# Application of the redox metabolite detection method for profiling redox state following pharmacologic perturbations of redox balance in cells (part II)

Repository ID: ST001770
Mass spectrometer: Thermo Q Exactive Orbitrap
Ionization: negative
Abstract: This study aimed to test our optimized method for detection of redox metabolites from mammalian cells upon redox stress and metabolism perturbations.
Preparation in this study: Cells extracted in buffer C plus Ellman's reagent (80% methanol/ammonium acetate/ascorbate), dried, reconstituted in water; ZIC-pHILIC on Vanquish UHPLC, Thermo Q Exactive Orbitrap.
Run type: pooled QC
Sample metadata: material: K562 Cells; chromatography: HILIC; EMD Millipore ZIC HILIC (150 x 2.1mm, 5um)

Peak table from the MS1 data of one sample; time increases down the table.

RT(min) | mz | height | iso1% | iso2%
1.62 | 391.359 | 6.1e4 | - | -
1.62 | 462.257 | 6.1e4 | - | -
1.62 | 241.057 | 5.6e4 | - | -
1.64 | 321.211 | 1.4e5 | - | -
1.66 | 803.536 | 7.6e5 | - | -
1.66 | 113.061 | 6.2e5 | - | -
1.66 | 545.385 | 5.7e5 | 42 | -
1.66 | 894.590 | 5.0e5 | 41 | -
1.66 | 852.517 | 4.9e5 | 48 | -
1.66 | 714.511 | 4.8e5 | - | -
1.66 | 337.206 | 4.7e5 | 21 | -
1.66 | 641.444 | 4.2e5 | 57 | -
1.66 | 325.166 | 4.1e5 | - | -
1.66 | 287.143 | 4.0e5 | 35 | -
1.66 | 778.565 | 3.8e5 | - | -
1.66 | 870.590 | 3.5e5 | - | -
1.66 | 87.839 | 3.1e5 | - | -
1.66 | 87.837 | 3.0e5 | - | -
1.66 | 381.232 | 2.7e5 | - | -
1.66 | 655.424 | 2.7e5 | 47 | -
1.66 | 309.280 | 2.2e5 | - | -
1.66 | 787.539 | 2.2e5 | - | -
1.66 | 688.496 | 2.2e5 | - | -
1.66 | 339.327 | 2.0e5 | - | -
1.66 | 130.931 | 1.9e5 | - | -
1.66 | 659.455 | 1.8e5 | 28 | -
1.66 | 425.258 | 1.5e5 | - | -
1.66 | 675.451 | 1.4e5 | 59 | -
1.66 | 266.119 | 1.3e5 | - | -
1.66 | 672.499 | 1.3e5 | - | -
1.66 | 235.134 | 1.3e5 | - | -
1.66 | 417.768 | 1.0e5 | - | -
1.66 | 545.348 | 9.8e4 | - | -
1.66 | 261.150 | 9.1e4 | - | -
1.66 | 689.480 | 8.8e4 | - | -
1.66 | 529.306 | 8.4e4 | - | -
1.66 | 337.331 | 8.3e4 | - | -
1.66 | 99.045 | 7.7e4 | - | -
1.66 | 265.163 | 7.2e4 | - | -
1.66 | 221.155 | 6.3e4 | - | -
